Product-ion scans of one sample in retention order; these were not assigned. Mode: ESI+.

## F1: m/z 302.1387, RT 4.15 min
69.0340, int 3
201.0783, int 6
202.0860, int 6
204.1018, int 5
206.0811, int 21
216.0658, int 2
218.0810, int 6
227.0940, int 3
232.0966, int 52
233.1005, int 4
242.1173, int 15
244.0965, int 9
255.0885, int 5
259.1199, int 10
260.1261, int 3
269.1045, int 9
270.1119, int 13
274.1435, int 59
275.1468, int 5
284.1277, int 9
287.1148, int 4
302.1384, int 100

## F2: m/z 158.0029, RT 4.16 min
55.9351, int 16
74.9381, int 6
78.9975, int 19
90.9481, int 4
97.0079, int 27
102.0915, int 5
106.9922, int 100
107.9506, int 3
115.9642, int 16
117.9596, int 8
125.0026, int 91
128.9508, int 21
135.9453, int 10
146.9613, int 6
153.9556, int 3

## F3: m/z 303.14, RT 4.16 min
69.0341, int 6
147.0675, int 3
201.0784, int 12
202.0859, int 14
204.1019, int 9
206.0810, int 40
207.0846, int 7
216.0654, int 4
217.0727, int 4
218.0809, int 14
219.0845, int 3
226.0858, int 4
227.0936, int 7
228.0991, int 4
232.0966, int 100
233.1001, int 26
242.1172, int 27
243.1207, int 8
244.0966, int 16
245.1004, int 4
255.0885, int 11
256.0924, int 4
259.1200, int 19
260.1252, int 8
269.1044, int 20
270.1112, int 25
271.1157, int 8
274.1434, int 100
275.1468, int 32
284.1277, int 16
285.1308, int 5
287.1146, int 8
288.1174, int 3
303.1416, int 64

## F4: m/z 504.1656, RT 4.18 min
255.0891, int 2
256.0980, int 2
268.0980, int 2
268.9976, int 1
306.0733, int 1
320.0937, int 1
412.1195, int 1
415.1446, int 1
416.0744, int 1
418.1309, int 5
427.1411, int 1
428.1161, int 1
430.1281, int 7
443.1375, int 1
444.1429, int 2
445.1508, int 1
446.1229, int 15
447.1297, int 4
448.1022, int 1
456.1068, int 3
458.1230, int 1
459.1301, int 1
461.1469, int 9
462.1530, int 2
471.1352, int 2
474.1184, int 20
475.1222, int 4
476.1696, int 7
488.1330, int 1
489.1417, int 16
490.1449, int 4
504.1653, int 100

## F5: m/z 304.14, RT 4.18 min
69.0341, int 5
201.0782, int 4
202.0828, int 13
203.0897, int 9
205.1056, int 7
206.0810, int 15
207.0844, int 24
208.0871, int 4
217.0705, int 4
218.0807, int 5
219.0844, int 10
227.0903, int 4
228.0973, int 5
232.0968, int 25
233.1000, int 76
234.1023, int 14
242.1174, int 4
243.1207, int 22
244.1233, int 4
245.0999, int 16
255.0858, int 3
256.0924, int 11
259.1185, int 4
260.1235, int 19
261.1283, int 5
262.1068, int 3
270.1081, int 19
271.1154, int 23
272.1175, int 3
274.1433, int 7
275.1468, int 100
276.1494, int 19
285.1313, int 14
286.1420, int 7
288.1186, int 7
304.1443, int 40

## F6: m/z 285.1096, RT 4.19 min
60.0449, int 21
93.0698, int 23
95.0860, int 32
107.0857, int 22
109.1013, int 21
115.9638, int 24
116.9727, int 26
159.1171, int 21
224.9279, int 21
225.0920, int 29
233.8998, int 33
238.8777, int 37
240.2329, int 28
258.1131, int 74
269.1034, int 77
285.1087, int 100

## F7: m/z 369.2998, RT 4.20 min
55.0549, int 22
57.0342, int 13
57.0706, int 88
67.0548, int 60
69.0705, int 37
71.0497, int 12
71.0861, int 34
79.0546, int 29
81.0704, int 100
83.0497, int 6
83.0861, int 27
85.0654, int 6
91.0547, int 18
93.0702, int 55
95.0859, int 93
97.0652, int 21
97.1016, int 17
105.0700, int 14
107.0856, int 37
109.1014, int 45
119.0858, int 12
121.1014, int 51
123.1172, int 17
127.1121, int 11
131.0856, int 12
133.1017, int 14
135.1169, int 34
139.1118, int 10
141.1274, int 11
147.1169, int 17
149.1327, int 16
153.1268, int 9
169.1588, int 26
181.1602, int 8
183.1748, int 19
333.2791, int 22

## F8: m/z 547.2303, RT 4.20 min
239.8112, int 3
285.1096, int 100
286.1122, int 4

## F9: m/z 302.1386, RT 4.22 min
69.0340, int 4
201.0780, int 6
202.0860, int 6
204.1015, int 4
206.0810, int 19
218.0806, int 6
227.0936, int 4
229.0725, int 4
232.0967, int 50
233.1014, int 4
242.1173, int 12
244.0964, int 12
255.0888, int 6
259.1194, int 9
260.1274, int 4
269.1043, int 10
270.1122, int 11
274.1436, int 62
275.1474, int 5
284.1281, int 9
287.1155, int 5
302.1384, int 100

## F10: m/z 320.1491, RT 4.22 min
206.0809, int 5
229.0736, int 5
244.0967, int 7
246.1124, int 5
248.0916, int 16
254.1173, int 15
256.0965, int 6
271.1201, int 12
286.1436, int 100
287.1470, int 9

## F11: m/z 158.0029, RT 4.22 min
55.9351, int 16
72.9378, int 3
74.9381, int 6
78.9976, int 19
90.9482, int 3
97.0080, int 26
102.0918, int 4
106.9923, int 100
107.9508, int 4
115.9643, int 14
117.9597, int 9
125.0027, int 88
128.9509, int 19
135.9454, int 11
146.9613, int 5

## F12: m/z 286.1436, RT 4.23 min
149.0231, int 1
176.0709, int 1
206.0812, int 5
207.0850, int 1
211.0991, int 1
218.0807, int 1
225.0063, int 1
226.1221, int 2
232.0964, int 1
239.0940, int 3
254.1173, int 16
255.1215, int 2
256.0965, int 7
256.1309, int 1
268.1313, int 1
271.1201, int 13
272.1229, int 1
286.1435, int 100

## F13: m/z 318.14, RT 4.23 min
209.7848, int 8
220.0974, int 31
246.0758, int 100
247.0781, int 9
260.0913, int 91
318.1385, int 60

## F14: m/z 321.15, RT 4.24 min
200.0707, int 3
201.0785, int 5
202.0858, int 7
204.0653, int 5
206.0813, int 8
214.0498, int 12
218.0810, int 7
229.0733, int 44
230.0787, int 23
231.0837, int 3
232.0968, int 11
233.1012, int 4
235.1326, int 3
239.0944, int 5
244.0969, int 19
245.1014, int 10
246.1121, int 6
247.0826, int 3
248.0915, int 17
249.0955, int 5
254.1174, int 18
255.1210, int 7
256.0967, int 9
260.1280, int 5
262.1067, int 6
263.1304, int 5
271.1200, int 15
272.1245, int 6
286.1436, int 100
287.1470, int 47

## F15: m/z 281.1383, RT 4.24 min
57.0705, int 6
66.0908, int 4
67.0549, int 5
69.0706, int 5
71.0861, int 4
81.0704, int 9
94.9167, int 3
95.0859, int 8
106.0904, int 4
135.0442, int 5
137.0596, int 6
149.0238, int 4
150.0263, int 5
163.0757, int 26
165.0551, int 16
175.0758, int 22
177.0910, int 5
178.0624, int 4
179.0343, int 5
179.0705, int 9
180.2209, int 3
193.0504, int 5
211.0588, int 4
217.1221, int 28
234.9516, int 19
235.1331, int 70
240.0684, int 4
245.1174, int 4
263.1279, int 100
263.1614, int 7
264.1323, int 6

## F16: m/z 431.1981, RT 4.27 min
114.0914, int 5
195.0911, int 10
220.0867, int 100
221.0893, int 9
237.1131, int 22
313.1442, int 53
314.1465, int 5
431.1965, int 83

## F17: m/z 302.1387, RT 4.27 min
62.0191, int 8
206.0807, int 12
229.0731, int 45
230.0762, int 4
232.0965, int 31
240.2323, int 8
242.1170, int 7
244.0965, int 100
245.1008, int 14
260.1278, int 22
274.1433, int 20
302.1383, int 55

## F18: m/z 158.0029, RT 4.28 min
55.9351, int 16
74.9380, int 7
76.9335, int 3
78.9975, int 22
88.9688, int 3
90.9480, int 4
97.0079, int 29
102.0915, int 5
106.9921, int 100
107.9506, int 3
115.9642, int 18
117.9596, int 10
125.0025, int 92
128.9507, int 21
135.9452, int 10
146.9612, int 5

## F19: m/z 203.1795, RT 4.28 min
55.0548, int 6
57.0705, int 3
67.0548, int 12
69.0704, int 12
79.0546, int 4
81.0704, int 30
83.0859, int 4
84.9601, int 28
91.0545, int 5
93.0703, int 13
95.0859, int 77
105.0701, int 34
107.0857, int 21
109.1014, int 100
110.1047, int 4
119.0857, int 32
121.1014, int 16
123.1168, int 16
133.1012, int 27
134.1044, int 3
135.1168, int 8
145.1009, int 4
147.1167, int 77
148.1203, int 6
161.1324, int 26
162.9737, int 8
175.1484, int 9
180.9839, int 5
203.1793, int 84

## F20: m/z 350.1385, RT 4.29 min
241.0727, int 3
249.0780, int 3
256.0964, int 5
265.0734, int 3
266.0810, int 64
267.0838, int 4
280.0961, int 8
281.1037, int 6
292.0959, int 4
307.1204, int 3
320.0903, int 2
322.1429, int 6
335.1147, int 2
350.1384, int 100

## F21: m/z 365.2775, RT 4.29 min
67.0546, int 4
81.0702, int 3
109.1011, int 5
121.1013, int 3
126.0527, int 100
240.0652, int 12
240.2320, int 95
241.0671, int 4
241.2357, int 4
262.2136, int 40
307.2716, int 96
307.3062, int 5
308.2749, int 14
352.8409, int 3
365.2772, int 11

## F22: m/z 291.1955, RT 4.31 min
55.0185, int 28
55.0549, int 47
57.0342, int 34
67.0549, int 50
69.0705, int 51
79.0547, int 73
81.0704, int 100
83.0859, int 28
91.0546, int 35
93.0702, int 66
95.0495, int 34
95.0859, int 47
97.1017, int 31
105.0701, int 49
107.0494, int 35
107.0858, int 57
109.0650, int 47
109.1013, int 32
117.0699, int 43
119.0857, int 85
121.0650, int 48
121.1013, int 33
123.0807, int 26
131.0856, int 69
133.1010, int 41
135.0804, int 68
145.1011, int 61
147.0806, int 59
147.1165, int 24
149.0962, int 56
157.1014, int 25
161.0960, int 41
163.1114, int 25
235.0053, int 33
273.1845, int 39
291.1942, int 37

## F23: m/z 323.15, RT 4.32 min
134.0600, int 7
239.0575, int 4
289.1091, int 4
290.1153, int 4
292.0964, int 100
293.0997, int 33
304.1326, int 7
307.1198, int 18
308.1233, int 6
323.1468, int 57

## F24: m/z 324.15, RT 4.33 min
134.0600, int 4
290.1123, int 4
291.1198, int 3
292.0962, int 10
293.0998, int 100
294.1025, int 27
305.1362, int 8
308.1233, int 22
309.1261, int 6
324.1499, int 58

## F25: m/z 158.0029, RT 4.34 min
55.9351, int 15
74.9381, int 7
76.9336, int 3
78.9976, int 20
97.0080, int 28
102.0918, int 4
106.9923, int 100
115.9643, int 20
117.9597, int 11
125.0027, int 89
128.9509, int 19
135.9454, int 8
146.9613, int 4

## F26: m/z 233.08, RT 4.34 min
79.0548, int 5
81.0704, int 10
91.0547, int 5
93.0702, int 4
95.0858, int 5
105.0702, int 13
107.0493, int 4
117.0707, int 4
119.0862, int 10
129.0700, int 49
131.0857, int 18
133.1013, int 5
145.0645, int 4
145.1015, int 11
149.0473, int 4
155.0491, int 4
157.0646, int 28
158.0720, int 10
159.1173, int 4
161.0959, int 10
173.0600, int 11
173.1329, int 9
174.0676, int 100
175.0754, int 41
177.0546, int 10
187.0753, int 73
187.1482, int 4
188.0792, int 4
189.0912, int 70
190.0943, int 5
201.0549, int 5
205.0505, int 21
205.0865, int 5
215.0698, int 44
215.1425, int 5
233.0809, int 36

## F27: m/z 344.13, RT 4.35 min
183.1736, int 6
240.2321, int 100
241.2356, int 20
314.0793, int 9
344.1249, int 10

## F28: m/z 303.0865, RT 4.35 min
215.0694, int 2
241.2351, int 5
243.0651, int 28
244.0688, int 2
257.0803, int 2
259.0602, int 2
271.0599, int 26
272.0639, int 2
288.0626, int 42
289.0664, int 3
303.0862, int 100

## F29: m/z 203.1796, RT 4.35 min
55.0548, int 3
57.0705, int 2
67.0548, int 7
69.0705, int 6
81.0704, int 37
84.9602, int 46
91.0549, int 3
93.0704, int 17
95.0860, int 72
102.9705, int 3
105.0702, int 25
107.0858, int 45
109.1015, int 61
116.9519, int 2
119.0858, int 26
121.1014, int 20
123.1172, int 8
133.1014, int 29
135.1167, int 2
145.1012, int 6
146.1049, int 5
147.1169, int 61
148.1199, int 3
161.1326, int 25
162.9734, int 9
175.1480, int 13
179.9543, int 2
180.9840, int 14
185.1329, int 2
203.1794, int 100

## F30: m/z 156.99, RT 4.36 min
72.9377, int 3
74.9381, int 33
78.9975, int 15
92.9485, int 10
97.0080, int 32
106.9923, int 84
110.0716, int 3
113.9638, int 3
115.9643, int 100
125.0026, int 97
126.9553, int 4
133.9746, int 18

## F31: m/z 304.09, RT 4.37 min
208.8826, int 3
215.0698, int 7
216.0681, int 5
243.0648, int 77
244.0680, int 21
248.0917, int 28
257.0789, int 6
270.0519, int 11
271.0595, int 67
272.0633, int 26
286.1450, int 6
288.0625, int 100
289.0656, int 38
304.0894, int 96

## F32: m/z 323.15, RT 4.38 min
134.0602, int 6
239.0581, int 3
289.1089, int 3
292.0963, int 100
293.0996, int 30
304.1325, int 8
305.1368, int 4
307.1194, int 23
308.1230, int 8
323.1466, int 79

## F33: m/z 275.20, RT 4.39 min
55.0548, int 19
67.0546, int 18
69.0704, int 22
79.0547, int 22
81.0703, int 40
83.0859, int 14
91.0546, int 50
93.0701, int 33
95.0859, int 35
99.0443, int 26
105.0700, int 76
107.0494, int 12
107.0855, int 29
109.1014, int 18
117.0699, int 14
119.0856, int 79
121.1010, int 24
131.0854, int 26
133.1011, int 74
135.0803, int 11
145.1010, int 28
147.1167, int 99
149.0959, int 19
157.1013, int 17
159.1168, int 30
161.1329, int 26
163.0751, int 15
163.1117, int 12
171.1166, int 11
173.1322, int 23
177.0544, int 30
183.1165, int 15
191.0700, int 37
239.1796, int 12
257.1899, int 17
275.1999, int 100

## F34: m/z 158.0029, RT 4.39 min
55.9351, int 15
74.9381, int 8
78.9975, int 20
90.9480, int 4
97.0079, int 30
102.0916, int 5
106.9922, int 97
115.9642, int 18
117.9596, int 9
125.0025, int 100
128.9507, int 19
133.9747, int 3
135.9453, int 10
146.9612, int 6

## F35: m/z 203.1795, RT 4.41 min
55.0548, int 5
67.0547, int 9
69.0703, int 8
79.0546, int 5
81.0703, int 44
84.9602, int 44
91.0545, int 6
93.0703, int 20
95.0859, int 81
96.0891, int 5
102.9706, int 3
105.0701, int 31
107.0858, int 52
109.1014, int 71
119.0856, int 24
121.1012, int 22
123.1172, int 12
133.1012, int 30
134.1047, int 3
135.1169, int 3
145.1013, int 3
147.1167, int 60
148.1207, int 3
157.1015, int 2
161.0960, int 6
161.1322, int 23
162.9735, int 10
175.1482, int 16
180.9837, int 7
203.1792, int 100

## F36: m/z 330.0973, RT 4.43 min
121.0284, int 9
300.0502, int 100
301.0539, int 8
315.0737, int 56
316.0772, int 5
330.0972, int 41

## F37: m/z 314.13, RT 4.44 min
240.0654, int 31
241.0687, int 100
242.0712, int 21
281.1000, int 8
314.1293, int 8

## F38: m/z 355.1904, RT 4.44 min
67.0548, int 12
69.0341, int 7
69.0705, int 7
81.0704, int 18
93.0705, int 7
95.0859, int 18
107.0857, int 13
109.1013, int 37
121.1014, int 15
123.1171, int 6
133.1011, int 14
135.1167, int 8
165.0544, int 15
171.0803, int 14
177.0547, int 15
185.0972, int 5
187.0751, int 7
189.0913, int 6
195.0822, int 5
199.0756, int 23
203.0704, int 14
205.0498, int 6
205.0862, int 24
215.0700, int 23
217.0861, int 46
219.0657, int 26
221.0803, int 11
229.0850, int 12
233.0810, int 100
234.0842, int 6
255.0995, int 6
269.1167, int 6
273.1129, int 7
308.8992, int 5
337.1792, int 40
355.1891, int 21

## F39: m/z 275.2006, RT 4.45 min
55.0550, int 30
57.0705, int 16
63.9256, int 45
63.9292, int 16
67.0548, int 30
69.0704, int 29
79.0550, int 27
81.0704, int 41
83.0859, int 18
91.0547, int 50
93.0703, int 43
95.0859, int 29
105.0703, int 83
107.0494, int 19
107.0859, int 47
109.0650, int 16
109.1014, int 23
117.0702, int 16
119.0856, int 75
121.1017, int 28
131.0856, int 23
133.1012, int 100
135.0807, int 8
135.1166, int 16
145.1014, int 39
147.1166, int 71
149.0961, int 25
159.1169, int 32
161.1325, int 23
163.1113, int 18
173.1329, int 16
175.1474, int 7
177.1269, int 9
218.0813, int 9
257.1895, int 19
275.2002, int 99

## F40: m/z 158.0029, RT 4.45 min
55.9351, int 15
74.9381, int 8
76.9335, int 3
78.9975, int 19
97.0079, int 28
102.0917, int 4
106.9922, int 100
115.9642, int 20
117.9596, int 12
125.0026, int 94
128.9508, int 18
133.9747, int 3
135.9453, int 8
146.9612, int 4

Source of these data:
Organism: Euphorbiaceae
Acquired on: Q-Exactive Plus
Preparation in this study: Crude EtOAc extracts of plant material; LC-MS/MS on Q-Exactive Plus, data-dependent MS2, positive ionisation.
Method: Q-Exactive Plus, ddMS2, positive mode
Setting: New Caledonia
Extract: ethyl acetate
Material: plant crude extract
Data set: New Caledonian Euphorbiaceae part2
MassIVE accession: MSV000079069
